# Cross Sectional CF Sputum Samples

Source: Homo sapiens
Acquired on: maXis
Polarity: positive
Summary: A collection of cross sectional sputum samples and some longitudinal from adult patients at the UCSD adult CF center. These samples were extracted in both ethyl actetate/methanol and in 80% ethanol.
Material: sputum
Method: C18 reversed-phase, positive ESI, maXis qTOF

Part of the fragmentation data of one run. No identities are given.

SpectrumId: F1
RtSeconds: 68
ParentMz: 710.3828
mz: [129.1047,157.0962,157.1246,177.1697,185.0897,186.1268,215.1026,234.0382,243.1018,244.1326,264.1425,283.1749,285.1552,339.1722,339.7727,380.2305,459.2101,467.2602,470.3398,526.2820,707.3268,710.3776]
rel_int: [400,391,128,143,381,143,135,133,137,189,151,250,149,164,172,214,135,376,128,181,160,999]

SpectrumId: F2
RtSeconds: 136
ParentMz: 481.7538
mz: [110.0746,120.0830,127.0877,127.1095,129.1018,129.1190,155.0823,170.0457,183.1086,186.1236,198.1156,215.1349,231.0922,239.1076,259.0733,261.0866,267.0822,323.1700,355.1857,359.1658,387.2100,404.7136]
rel_int: [391,183,376,216,264,193,999,170,180,206,183,241,188,231,186,188,188,320,226,180,178,219]

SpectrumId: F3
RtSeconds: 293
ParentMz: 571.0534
mz: [86.0988,102.0698,104.0545,110.0719,120.0823,172.1142,198.0768,201.0930,203.1014,217.1354,229.1530,231.0974,233.1137,245.1324,266.1609,297.1664,310.1669,313.1526,414.2592,472.2742,484.2248,513.1884]
rel_int: [263,179,372,162,156,158,162,195,189,999,205,273,218,201,232,167,271,189,160,165,165,173]

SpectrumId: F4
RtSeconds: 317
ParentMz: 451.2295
mz: [48.9829,98.9726,109.0280,125.0013,125.0991,168.0379,189.1076,200.0696,205.7741,209.9700,233.2001,260.7756,317.1974,335.9770,349.2634,385.0194,394.1576,395.1714,395.2271,396.1640,449.5499,451.2259]
rel_int: [78,67,98,81,70,67,66,66,74,89,81,88,57,75,81,85,63,308,61,131,60,999]

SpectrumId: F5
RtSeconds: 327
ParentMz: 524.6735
mz: [106.0656,107.0660,107.0824,160.0436,173.0690,173.1370,204.0837,208.1068,223.1770,229.1259,241.0640,248.1040,259.0686,265.1014,279.1175,289.0952,297.1561,333.0895,334.0959,336.1284,366.1379,472.2050]
rel_int: [472,141,147,999,130,121,121,176,119,126,141,178,288,132,247,119,126,171,377,171,128,119]

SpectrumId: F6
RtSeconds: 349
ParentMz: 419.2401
mz: [50.9032,87.0446,111.9859,118.0897,120.0904,175.0886,176.1239,176.8607,200.8733,226.0940,226.8628,263.1341,269.1289,278.9363,280.8920,287.9624,295.1618,301.0032,319.1726,325.1849,379.2179,419.2393]
rel_int: [91,124,57,90,88,80,94,140,68,82,94,63,90,80,69,66,79,116,87,58,58,999]

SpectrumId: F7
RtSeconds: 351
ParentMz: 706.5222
mz: [120.0788,135.0208,146.0900,157.0550,165.0107,176.0208,194.0213,199.1244,276.1673,288.2875,310.2703,311.1473,311.2740,326.9003,366.1583,413.2157,418.7239,419.1324,419.2400,420.2433,421.2495,422.2377]
rel_int: [106,72,72,78,67,69,67,67,69,107,466,68,222,68,73,93,72,72,999,447,105,70]

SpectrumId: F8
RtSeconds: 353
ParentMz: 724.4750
mz: [132.9860,155.0709,169.1219,180.0526,197.1323,210.0939,235.0462,242.1517,260.1244,278.0074,303.1279,303.9210,309.2010,311.2738,413.0382,419.2427,437.1919,437.2872,438.1969,439.2019,505.8743,519.0549]
rel_int: [34,33,35,32,40,34,38,34,44,37,31,38,38,33,45,40,999,38,300,106,42,34]

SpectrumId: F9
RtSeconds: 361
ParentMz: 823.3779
mz: [119.0876,173.0978,176.0552,184.0636,185.0840,213.1593,240.1310,285.1491,303.1348,328.0877,346.1719,377.3889,409.1714,436.7449,437.1920,438.1947,439.2022,450.1950,527.0429,547.0215,631.6566,670.8569]
rel_int: [28,23,21,22,30,24,22,26,30,26,26,22,109,23,999,381,84,22,22,22,26,22]

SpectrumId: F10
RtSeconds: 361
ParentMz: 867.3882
mz: [129.1026,130.1586,136.0779,142.9382,186.1288,202.0856,242.1517,243.1364,297.1321,319.1050,331.1338,386.0616,422.4399,437.1918,438.1934,440.1971,453.1841,454.1866,455.1764,520.7094,541.8081,771.3571]
rel_int: [55,65,59,50,51,101,54,52,49,52,51,49,49,469,145,51,999,127,58,48,48,48]

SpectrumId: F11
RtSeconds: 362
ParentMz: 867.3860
mz: [129.1038,167.8111,187.1444,240.0958,297.9722,299.1676,334.9684,372.1512,373.1682,377.0800,416.8162,427.1393,435.4994,437.1924,438.1905,451.7316,453.1730,453.2594,454.1821,455.1766,490.2758,791.3385]
rel_int: [67,64,71,66,67,90,66,67,70,97,67,66,69,557,158,66,999,137,178,217,71,67]

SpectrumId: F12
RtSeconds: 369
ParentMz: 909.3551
mz: [110.0693,119.0897,243.1312,261.1481,300.0278,311.2546,348.1905,386.0810,415.2201,416.2076,437.1910,438.1970,450.4902,458.2744,487.3136,490.2893,494.8288,495.1430,496.1503,622.3184,687.3822,710.2832]
rel_int: [68,67,83,76,65,173,91,66,96,68,999,285,65,65,77,96,66,124,133,74,65,66]
